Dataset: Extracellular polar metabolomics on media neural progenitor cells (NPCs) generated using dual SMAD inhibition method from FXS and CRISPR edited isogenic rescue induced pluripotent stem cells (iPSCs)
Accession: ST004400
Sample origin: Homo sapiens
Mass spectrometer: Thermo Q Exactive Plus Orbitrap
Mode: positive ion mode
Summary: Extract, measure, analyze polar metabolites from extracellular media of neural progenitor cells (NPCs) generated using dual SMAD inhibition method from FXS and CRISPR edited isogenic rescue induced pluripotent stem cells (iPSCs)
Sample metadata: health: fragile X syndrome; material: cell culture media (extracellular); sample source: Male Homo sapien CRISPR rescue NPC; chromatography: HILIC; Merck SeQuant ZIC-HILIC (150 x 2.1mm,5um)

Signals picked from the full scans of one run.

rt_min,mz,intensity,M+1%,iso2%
6.51,127.087,1.8e6,-,-
6.51,115.087,1.7e6,-,-
6.51,126.103,1.5e6,7,-
6.51,111.092,1.2e6,-,-
6.51,145.133,9.5e5,-,-
6.51,114.066,8.1e5,-,-
6.51,194.084,5.6e5,15,-
6.51,107.061,5.0e5,-,-
6.53,73.085,1.4e6,-,-
6.53,109.076,4.8e5,-,-
6.55,113.107,5.7e6,7,-
6.60,70.066,8.7e6,-,-
6.60,87.092,1.5e6,-,-
6.60,104.071,1.3e6,-,-
6.62,104.107,1.5e6,-,-
6.62,111.092,1.2e6,-,-
6.62,354.168,9.7e5,-,-
6.62,117.068,7.8e5,-,-
6.62,293.170,7.0e5,15,-
6.65,116.059,6.3e5,-,-
6.67,116.077,6.5e5,-,-
6.67,116.063,6.4e5,-,-
6.67,91.055,5.7e5,-,-
6.67,116.111,5.1e5,-,-
6.70,136.076,5.6e6,-,-
6.70,72.081,3.7e6,-,-
6.70,157.097,8.4e5,9,-
6.72,116.071,3.4e8,0,-
6.72,70.066,2.2e7,7,-
6.72,117.074,2.0e7,2,-
6.72,194.048,4.7e5,-,-
6.74,234.077,3.6e6,8,5
6.77,206.024,5.4e5,-,-
6.79,138.102,4.9e6,-,-
6.79,250.051,3.9e6,6,7
6.79,104.107,2.4e6,-,-
6.79,156.042,1.9e6,6,7
6.79,91.055,1.3e6,12,-
6.79,127.123,9.7e5,-,-
6.79,117.068,8.7e5,-,-
6.79,180.102,6.2e5,-,-
6.79,121.065,5.7e5,-,-
6.81,182.081,2.5e7,10,1
6.81,136.076,9.1e6,10,-
6.81,165.054,7.5e6,10,-
6.81,123.044,3.3e6,8,-
6.81,104.118,2.7e6,-,-
6.81,125.071,2.0e6,10,-
6.81,119.049,1.9e6,11,-
6.81,147.044,1.9e6,13,-
6.81,87.092,1.8e6,-,-
6.81,226.045,8.3e5,12,-
6.81,95.049,6.7e5,-,-
6.89,126.103,1.8e6,-,-
6.89,115.123,7.5e5,-,-
6.91,141.102,1.4e6,-,-
6.91,95.061,1.2e6,-,-
6.91,154.134,7.7e5,-,-
6.93,115.087,1.7e6,8,-
6.96,122.081,2.4e7,5,13
6.96,104.071,2.5e6,5,-
6.98,88.076,9.1e6,5,-
6.98,136.062,8.0e6,-,-
6.98,74.097,7.2e6,-,-
6.98,194.117,1.7e6,-,-
6.98,139.123,1.1e6,-,-
7.01,224.128,2.6e6,-,-
7.01,126.055,1.4e6,6,-
7.01,112.087,6.7e5,-,-
7.01,114.103,5.9e5,-,-
7.01,128.118,5.6e5,-,-
7.01,102.128,5.0e5,-,-
7.08,102.092,9.8e5,-,-
7.08,165.102,5.0e5,-,-
7.10,162.112,2.6e8,8,1
7.10,179.126,9.6e5,-,-
7.10,139.123,9.2e5,-,-
7.10,152.118,7.4e5,10,-
7.12,72.081,2.2e6,-,-
7.12,146.117,2.0e6,-,-
7.12,163.109,9.1e5,-,-
7.12,139.018,5.5e5,-,-
7.15,104.118,2.5e6,-,-
7.15,162.121,7.3e5,-,-
7.17,88.076,9.2e6,-,-
7.17,105.102,8.0e6,-,-
7.17,146.117,1.9e6,10,-
7.17,126.103,1.4e6,-,-
7.17,127.087,1.3e6,-,-
7.17,162.107,1.2e6,-,-
7.17,146.165,6.4e5,-,-
7.20,123.040,8.7e5,-,-
7.24,166.053,1.4e6,6,5
7.27,74.097,6.9e6,-,-
7.29,126.055,1.2e6,-,-
7.34,124.087,3.1e6,-,-
7.34,147.113,2.1e6,-,-
7.34,126.103,1.2e6,-,-
7.34,130.159,1.1e6,-,-
7.34,139.123,9.6e5,-,-
7.36,136.062,1.1e7,5,-
7.36,123.055,5.2e6,-,-
7.36,255.100,3.1e6,9,5
7.36,111.092,1.6e6,8,-
7.39,276.195,7.4e5,25,-
7.41,212.095,3.7e7,7,4
7.41,104.071,1.3e6,-,-
7.41,168.077,1.3e6,9,-
7.43,178.122,7.9e6,-,-
7.43,252.144,8.8e5,-,-
7.51,267.137,4.0e6,11,4
7.58,282.118,8.5e5,-,-
7.58,284.133,6.5e5,11,-
7.63,72.081,1.3e6,-,-
7.65,194.102,3.0e6,8,2
7.65,126.055,1.2e6,-,-
7.67,74.097,5.7e6,-,-
7.67,106.086,1.7e6,-,-
7.70,205.068,1.9e6,6,-
7.70,104.071,1.6e6,-,-
7.72,140.118,3.0e6,8,-
7.72,141.102,1.4e6,-,-
7.72,213.123,1.3e6,12,-
7.72,152.118,1.1e6,-,-
7.72,231.134,1.1e6,-,-
7.72,151.086,4.9e5,-,-
7.74,217.061,2.4e6,7,-
7.74,111.075,1.6e6,-,-
7.77,111.055,3.6e6,-,-
7.77,195.080,1.4e6,-,-
7.77,156.042,1.0e6,-,-
7.79,120.066,3.1e7,4,-
7.79,74.061,7.6e6,3,-
7.79,102.055,7.5e6,4,-
7.79,72.081,2.3e6,-,-
7.79,384.089,1.2e6,15,-
7.79,156.069,8.3e5,-,-
7.82,138.102,2.9e6,-,-
7.82,195.113,1.8e6,13,-
7.82,126.055,9.7e5,-,-
7.82,318.129,8.2e5,11,-
7.84,250.051,3.8e6,-,-
7.84,93.045,2.2e6,8,-
7.84,157.074,2.0e6,-,-
7.84,126.103,1.7e6,8,-
7.84,212.139,1.2e6,10,-
7.84,177.102,1.1e6,-,-
7.84,203.175,1.0e6,12,-
7.84,230.150,9.8e5,-,-
7.84,250.093,9.1e5,11,-
7.84,81.045,5.9e5,-,-
7.84,212.103,5.5e5,-,-
7.84,82.053,4.7e5,-,-
7.86,156.077,1.9e8,7,-
7.86,110.071,6.0e7,5,-
7.86,106.086,4.8e6,5,-
7.86,95.061,3.3e6,5,-
7.86,83.061,3.2e6,6,-
7.86,220.108,2.3e6,11,-
7.86,166.097,1.0e6,12,-
7.86,111.068,7.7e5,-,-
7.86,190.097,7.0e5,-,-
7.86,136.087,5.1e5,-,-
7.89,178.058,5.5e6,6,-
7.89,127.087,2.0e6,7,-
7.89,144.113,6.6e5,-,-
7.91,88.076,1.1e7,-,-
7.91,111.055,8.2e6,5,-
7.91,112.087,1.9e6,-,-
7.91,154.097,5.4e5,-,-
7.93,105.102,1.1e7,-,-
7.93,309.129,6.5e6,12,2
7.93,104.118,5.2e6,5,-
7.93,113.107,3.4e6,-,-
7.93,202.097,1.5e6,10,-
7.93,129.066,1.3e6,-,-
7.93,238.118,9.9e5,15,-
7.93,156.071,9.1e5,-,-
7.93,70.066,6.1e5,-,-
7.96,72.081,2.4e6,-,-
7.96,156.070,9.4e5,-,-
7.96,291.118,9.2e5,15,-
7.98,132.077,1.7e7,5,3
7.98,90.055,1.2e7,4,-
7.98,111.075,2.9e6,-,-
7.98,126.103,1.4e6,-,-
7.98,140.068,1.1e6,-,-
7.98,284.079,1.1e6,10,-
7.98,290.075,6.7e5,-,-
8.00,84.045,5.0e6,-,-
8.00,203.052,3.3e6,6,-
8.00,258.110,2.2e6,11,-
8.00,261.087,1.3e6,-,-
8.00,200.044,1.1e6,-,-
8.00,281.029,9.1e5,-,-
8.00,391.101,8.0e5,15,-
8.00,220.557,5.6e5,-,-
8.03,234.077,1.0e7,7,5
8.03,87.092,2.8e6,-,-
8.03,131.053,2.3e6,-,-
